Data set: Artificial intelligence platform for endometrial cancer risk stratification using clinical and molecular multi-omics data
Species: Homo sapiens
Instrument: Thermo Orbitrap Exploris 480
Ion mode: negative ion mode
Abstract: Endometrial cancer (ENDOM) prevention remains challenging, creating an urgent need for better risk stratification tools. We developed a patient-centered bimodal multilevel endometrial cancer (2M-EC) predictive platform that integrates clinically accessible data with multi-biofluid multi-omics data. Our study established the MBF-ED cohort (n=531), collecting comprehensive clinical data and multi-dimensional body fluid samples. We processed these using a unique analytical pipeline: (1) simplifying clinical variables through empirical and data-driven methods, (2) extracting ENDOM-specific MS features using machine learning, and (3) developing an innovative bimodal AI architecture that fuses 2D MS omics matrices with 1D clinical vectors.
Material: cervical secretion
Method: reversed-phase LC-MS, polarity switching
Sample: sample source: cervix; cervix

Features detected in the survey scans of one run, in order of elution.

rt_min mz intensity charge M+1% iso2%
9.49 113.926 2.9e6 - - -
9.49 473.363 1.9e6 - - -
9.49 439.300 1.6e6 - - -
9.49 1074.846 1.3e6 1 42 -
9.49 1064.825 1.0e6 - - -
9.49 436.255 9.5e5 - - -
9.49 366.226 9.4e5 - - -
9.49 585.303 8.3e5 - - -
9.49 174.861 8.3e5 - - -
9.50 164.895 2.5e6 - - -
9.50 114.934 1.9e6 - - -
9.50 327.254 1.6e6 - - -
9.50 561.488 9.1e5 - - -
9.50 510.284 8.0e5 - - -
9.51 855.586 3.6e6 - - -
9.51 545.421 1.1e6 1 45 -
9.51 519.405 9.7e5 - - -
9.51 592.466 7.1e5 - - -
9.51 896.583 5.6e5 - - -
9.51 790.569 5.3e5 - - -
9.51 448.351 5.0e5 - - -
9.51 807.501 5.0e5 - - -
9.51 131.071 4.6e5 - - -
9.51 748.526 4.2e5 - - -
9.52 417.241 3.4e6 1 21 -
9.52 449.267 2.0e6 1 21 -
9.52 449.364 1.9e6 - - -
9.52 141.017 9.4e5 - - -
9.52 497.167 8.5e5 - - -
9.52 376.252 7.7e5 - - -
9.52 100.929 7.5e5 - - -
9.52 171.139 6.4e5 - - -
9.52 303.233 4.7e5 - - -
9.52 857.517 3.2e5 - - -
9.53 462.264 2.9e6 1 22 -
9.53 464.278 1.2e6 - - -
9.53 724.528 9.8e5 - - -
9.53 423.327 8.5e5 - - -
9.53 429.279 8.0e5 - - -
9.53 353.281 7.3e5 - - -
9.53 499.194 6.6e5 - - -
9.53 228.205 5.5e5 - - -
9.53 194.883 5.1e5 - - -
9.53 626.861 5.0e5 - - -
9.53 271.228 4.0e5 - - -
9.53 172.890 3.8e5 - - -
9.53 74.025 3.5e5 - - -
9.53 300.005 3.2e5 - - -
9.54 573.452 2.0e6 1 50 -
9.54 644.380 2.0e6 - - -
9.54 852.611 1.9e6 1 52 -
9.54 856.589 1.7e6 - - -
9.54 778.574 1.2e6 - - -
9.54 223.028 9.6e5 - - -
9.54 567.462 7.0e5 - - -
9.54 761.581 6.1e5 - - -
9.54 349.251 6.1e5 - - -
9.54 769.556 6.0e5 - - -
9.54 818.541 4.8e5 - - -
9.54 241.574 4.6e5 - - -
9.54 765.558 4.6e5 - - -
9.54 916.537 4.6e5 - - -
9.54 242.221 4.6e5 - - -
9.54 158.966 4.3e5 - - -
9.54 277.217 4.1e5 - - -
9.54 827.555 4.1e5 - - -
9.54 295.111 3.2e5 - - -
9.55 842.591 1.8e6 1 55 -
9.55 297.280 1.1e6 1 24 -
9.55 101.061 1.1e6 - - -
9.55 165.041 9.3e5 - - -
9.55 246.075 8.0e5 - - -
9.55 225.059 6.7e5 - - -
9.55 843.549 6.6e5 - - -
9.55 497.291 6.0e5 - - -
9.55 397.226 4.8e5 - - -
9.55 142.980 4.1e5 - - -
9.55 407.265 3.7e5 - - -
9.56 827.599 1.1e6 - - -
9.56 491.374 9.6e5 - - -
9.56 406.263 4.2e5 - - -
9.56 576.471 4.0e5 - - -
9.56 277.144 3.3e5 - - -
9.57 283.110 1.5e6 - - -
9.57 333.247 1.0e6 - - -
9.57 778.502 4.6e5 - - -
9.57 295.228 4.5e5 - - -
9.57 341.206 4.2e5 - - -
9.57 1023.817 3.6e5 - - -
9.57 249.579 3.5e5 - - -
9.57 1022.814 3.4e5 - - -
9.59 489.278 3.6e6 1 26 -
9.59 859.534 2.3e6 1 62 22
9.59 413.284 1.6e6 1 32 -
9.59 199.170 1.4e6 - - -
9.59 752.559 1.3e6 1 55 -
9.59 698.513 1.0e6 - - -
9.59 100.929 9.2e5 - - -
9.59 802.555 7.9e5 - - -
9.59 337.275 4.1e5 - - -
9.59 379.296 3.9e5 - - -
9.59 213.186 3.6e5 - - -
9.59 319.221 3.2e5 - - -
9.60 826.596 2.1e6 - - -
9.60 501.395 1.0e6 1 48 -
9.60 395.262 9.0e5 1 24 -
9.60 475.379 6.4e5 - - -
9.60 175.889 4.6e5 - - -
9.60 360.258 4.5e5 - - -
9.61 481.298 1.9e6 1 27 -
9.61 425.364 1.9e6 1 33 -
9.61 389.309 7.5e5 - - -
9.61 158.939 3.6e5 - - -
9.62 96.960 3.4e6 - - -
9.62 156.895 2.8e6 - - -
9.62 224.563 1.6e6 - - -
9.62 833.566 1.2e6 1 43 -
9.62 409.368 7.1e5 - - -
9.62 234.929 5.3e5 - - -
9.62 158.984 4.6e5 - - -
9.62 157.123 4.5e5 - - -
9.62 325.197 3.2e5 - - -
9.63 248.582 2.7e6 - - -
9.63 479.283 2.1e6 1 38 -
9.63 393.242 1.1e6 - - -
9.63 521.421 8.2e5 1 35 -
9.63 393.374 7.8e5 - - -
9.63 1026.810 6.8e5 - - -
9.63 236.930 5.9e5 - - -
9.63 780.518 5.7e5 - - -
9.63 115.926 4.3e5 - - -
9.63 234.064 3.6e5 - - -
9.64 113.926 2.5e6 - - -
9.64 803.555 1.8e6 1 38 -
9.64 160.979 8.6e5 - - -
9.64 231.059 5.6e5 - - -
9.64 351.251 3.8e5 - - -
9.64 537.416 3.7e5 - - -
9.64 807.549 3.2e5 - - -
9.65 766.538 2.2e6 1 53 -
9.65 369.301 1.5e6 - - -
9.65 897.596 1.2e6 1 55 -
9.65 141.003 9.6e5 - - -
9.65 894.621 6.5e5 1 44 -
9.65 339.327 3.6e5 - - -
9.65 247.072 3.5e5 - - -
9.65 100.940 3.3e5 - - -
9.66 159.894 3.4e6 - - -
9.66 492.346 3.0e6 1 25 -
9.66 239.085 2.5e6 - - -
9.66 372.273 6.5e5 - - -
9.66 407.258 5.9e5 - - -
9.66 372.287 5.2e5 - - -
9.66 800.581 5.2e5 1 50 -
9.66 116.080 4.6e5 - - -
9.66 162.982 4.3e5 - - -
9.66 472.289 3.7e5 - - -
9.66 118.933 3.4e5 - - -
9.66 171.103 3.2e5 - - -
9.67 441.316 1.3e6 - - -
9.67 522.322 9.1e5 - - -
9.67 321.280 5.2e5 - - -
9.67 625.335 5.2e5 - - -
9.67 726.543 5.2e5 - - -
9.67 246.576 3.7e5 - - -
9.67 499.322 3.4e5 - - -
9.67 475.156 3.3e5 - - -
9.68 544.377 2.0e6 1 31 -
9.68 435.348 1.3e6 - - -
9.68 255.088 1.1e6 - - -
9.68 433.274 5.4e5 - - -
9.68 434.258 3.9e5 - - -
9.70 401.246 2.2e6 1 27 -
9.70 554.399 8.7e5 1 37 -
9.70 385.311 7.2e5 - - -
9.70 397.332 6.5e5 - - -
9.70 617.395 5.9e5 - - -
9.70 1064.825 4.4e5 - - -
9.70 530.209 3.5e5 - - -
9.71 467.214 2.6e6 1 37 -
9.71 413.284 1.4e6 - - -
9.71 854.590 7.0e5 - - -
9.71 80.965 5.9e5 - - -
9.71 550.315 4.2e5 - - -
9.71 552.311 3.4e5 - - -
9.71 547.436 3.3e5 - - -
9.72 489.316 3.2e6 1 31 -
9.72 774.544 7.8e5 1 59 -
9.72 397.368 6.8e5 - - -
9.72 404.284 5.4e5 - - -
9.72 585.368 3.2e5 - - -
9.73 495.406 1.0e6 1 29 -
9.73 311.295 7.1e5 - - -
9.73 541.342 7.0e5 - - -
9.73 503.410 6.5e5 1 32 -
9.73 416.284 5.8e5 - - -
9.73 652.877 3.4e5 2 121 -
9.74 377.246 3.6e6 1 22 -
9.74 453.289 3.0e6 1 25 -
9.74 393.312 2.8e6 1 20 -
9.74 844.561 2.6e6 - - -
9.74 490.296 2.4e6 1 29 -
9.74 497.315 1.5e6 - - -
9.74 518.327 9.1e5 - - -
9.74 349.322 9.0e5 - - -
9.74 968.568 7.6e5 1 63 34
9.74 527.225 6.6e5 - - -
9.74 381.312 5.7e5 - - -
9.74 96.843 5.4e5 - - -
9.74 435.288 3.7e5 - - -
9.74 885.550 3.6e5 - - -
9.75 455.331 3.3e6 1 32 -
9.75 96.960 3.1e6 - - -
9.75 403.262 1.0e6 1 32 -
9.75 100.929 8.2e5 - - -
9.75 537.320 3.6e5 - - -
9.75 879.573 3.2e5 - - -
9.75 395.280 3.2e5 - - -
9.76 407.247 3.6e6 1 32 -
9.76 374.273 3.1e6 1 22 -
9.76 401.284 2.3e6 1 22 -
9.76 121.029 1.9e6 - - -
9.76 481.299 1.3e6 1 35 -
9.76 383.317 7.9e5 - - -
9.76 520.410 3.3e5 - - -
9.77 363.185 1.5e6 1 32 -
9.77 471.326 1.1e6 - - -
9.77 508.304 8.9e5 1 27 -
9.77 266.018 7.7e5 - - -
9.79 223.028 1.7e6 - - -
9.79 368.242 1.5e6 - - -
9.79 909.549 1.4e6 1 61 -
9.79 379.252 6.2e5 - - -
9.79 165.041 5.9e5 - - -
9.79 97.931 5.0e5 - - -
9.79 239.060 4.8e5 - - -
9.81 96.960 3.7e6 - - -
9.81 1092.857 3.3e6 1 64 26
9.81 70.817 2.5e6 - - -
9.81 236.096 2.2e6 1 13 -
9.81 575.468 1.1e6 - - -
9.81 386.291 9.5e5 - - -
9.81 265.254 6.8e5 - - -
9.81 192.854 6.6e5 - - -
9.81 323.259 6.3e5 - - -
9.81 239.075 6.2e5 - - -
9.81 762.506 5.9e5 - - -
9.81 577.483 5.5e5 - - -
9.81 379.050 5.2e5 - - -
9.81 71.068 5.1e5 - - -
9.81 123.012 4.4e5 - - -
9.81 180.890 4.3e5 - - -
9.81 288.620 3.8e5 - - -
9.82 102.932 3.6e6 - - -
9.82 498.198 2.1e6 1 25 -
9.82 383.189 1.7e6 - - -
9.82 589.518 1.5e6 - - -
9.82 365.267 1.5e6 - - -
9.82 461.269 1.3e6 - - -
9.82 137.987 1.0e6 - - -
9.82 467.331 1.0e6 - - -
9.82 1040.825 7.0e5 1 94 -
9.82 70.815 6.9e5 - - -
9.82 177.860 5.7e5 - - -
9.82 409.277 4.9e5 - - -
9.82 258.901 4.1e5 - - -
9.82 137.892 3.6e5 - - -
9.82 210.848 3.5e5 - - -
9.82 857.597 3.2e5 - - -
9.83 136.892 2.5e6 - - -
9.83 160.974 2.4e6 - - -
9.83 133.924 1.6e6 - - -
9.83 407.295 1.4e6 - - -
9.83 317.225 1.1e6 - - -
9.83 100.926 1.1e6 - - -
9.83 207.878 9.9e5 - - -
9.83 135.895 9.2e5 - - -
9.83 591.462 8.7e5 1 53 -
9.83 204.879 7.2e5 - - -
9.83 198.857 5.3e5 - - -
9.83 423.293 5.1e5 - - -
9.83 869.558 4.5e5 - - -
9.83 239.868 4.5e5 - - -
9.83 209.880 4.4e5 - - -
9.83 295.184 4.2e5 - - -
9.83 150.890 3.6e5 - - -
9.84 200.859 2.9e6 - - -
9.84 162.914 8.8e5 - - -
9.84 180.860 7.8e5 - - -
9.84 225.070 6.9e5 - - -
9.84 193.855 6.8e5 - - -
9.84 201.859 5.9e5 - - -
9.84 205.878 5.7e5 - - -
9.84 174.861 5.5e5 - - -
9.84 177.908 4.6e5 - - -
9.84 176.859 4.5e5 - - -
9.84 159.919 4.1e5 - - -
9.84 208.848 3.5e5 - - -
9.85 481.299 1.3e6 1 31 -
9.85 355.286 1.3e6 - - -
9.85 265.155 6.9e5 - - -
9.85 809.637 6.5e5 - - -
9.85 483.315 6.2e5 - - -
9.85 158.983 4.9e5 - - -
9.86 490.296 3.5e6 1 30 -
9.86 393.312 2.5e6 1 34 -
9.86 381.374 1.9e6 1 25 -
9.86 349.322 9.1e5 - - -
9.86 475.285 7.8e5 - - -
9.86 512.214 6.5e5 1 45 -
9.86 716.523 5.8e5 - - -
9.86 389.246 5.1e5 - - -
9.86 549.452 4.9e5 - - -
9.86 743.542 4.8e5 - - -
9.86 327.290 4.8e5 - - -
9.86 555.441 4.7e5 - - -
9.86 804.562 4.5e5 - - -
9.87 868.607 1.7e6 - - -
9.87 411.384 1.1e6 - - -
9.87 527.225 1.1e6 - - -
9.87 381.312 6.6e5 - - -
9.87 529.426 5.7e5 - - -
9.87 325.311 4.6e5 - - -
9.87 270.252 3.5e5 - - -
9.88 831.586 1.7e6 1 48 -
9.88 816.575 5.6e5 - - -
9.88 576.471 5.1e5 - - -
9.88 295.264 3.8e5 - - -
9.88 792.530 3.5e5 - - -
9.89 361.311 1.2e6 1 26 -
9.89 545.289 7.5e5 1 30 -
9.89 231.059 3.6e5 - - -
9.90 463.289 2.2e6 1 33 -
9.90 805.571 1.2e6 1 42 -
9.90 793.641 8.5e5 1 50 -
9.90 389.309 7.7e5 1 25 -
9.90 178.888 6.7e5 - - -
9.92 117.919 1.9e6 - - -
9.92 387.327 1.3e6 - - -
9.92 492.310 6.0e5 1 30 -
9.92 212.850 5.8e5 3 39 -
9.92 190.856 5.2e5 - - -
9.92 406.255 4.3e5 - - -
9.92 209.850 3.7e5 - - -
9.92 626.511 3.6e5 - - -
9.92 383.317 3.3e5 - - -
9.92 327.191 3.2e5 - - -
9.93 113.926 3.4e6 - - -
9.93 433.275 8.6e5 - - -
9.93 196.855 7.5e5 - - -
9.94 437.363 4.9e5 - - -
9.94 1129.855 4.3e5 1 82 -
9.94 473.385 3.3e5 - - -
9.95 794.543 1.7e6 - - -
9.95 500.320 6.8e5 1 42 -
9.95 1042.841 6.6e5 1 77 -
9.95 257.239 4.4e5 - - -
9.95 422.230 3.2e5 - - -
9.96 591.390 1.3e6 1 49 -
9.96 796.545 1.0e6 1 30 -
9.96 91.286 6.1e5 - - -
9.97 339.327 8.2e5 - - -
9.97 918.552 7.0e5 1 64 31
9.97 130.929 6.7e5 - - -
9.97 325.275 4.9e5 - - -
9.97 804.575 4.8e5 - - -
9.97 561.379 4.2e5 1 50 -
9.97 898.596 3.3e5 - - -
9.98 605.406 2.3e6 1 39 -
9.98 323.295 1.5e6 1 18 -
9.98 795.548 1.2e6 - - -
9.99 96.960 3.5e6 - - -
9.99 113.926 3.1e6 - - -
9.99 397.332 1.3e6 1 25 -
9.99 469.347 1.2e6 1 31 -
9.99 199.170 1.1e6 - - -
9.99 411.384 9.0e5 1 33 -
9.99 582.431 7.5e5 1 32 -
9.99 645.427 5.3e5 - - -
10.00 546.393 2.0e6 1 33 -
10.00 429.278 4.1e5 - - -
10.00 599.383 3.8e5 - - -
10.00 165.041 3.3e5 - - -
10.02 517.347 1.3e6 1 31 -
10.02 223.028 9.5e5 - - -
10.02 444.315 7.1e5 1 22 -
10.02 830.590 5.3e5 - - -
10.02 239.060 4.2e5 - - -
10.03 418.300 9.7e5 - - -
10.03 435.288 6.9e5 - - -
10.03 599.528 3.5e5 - - -
10.04 463.289 1.7e6 1 33 -
10.05 626.547 2.2e6 1 34 8
10.05 381.374 1.7e6 1 37 -
10.05 94.288 3.3e5 - - -
10.06 483.362 3.0e6 1 33 -
10.06 820.560 2.4e6 - - -
10.06 944.568 9.5e5 1 64 -
10.06 546.358 7.1e5 - - -
10.06 94.177 6.2e5 - - -
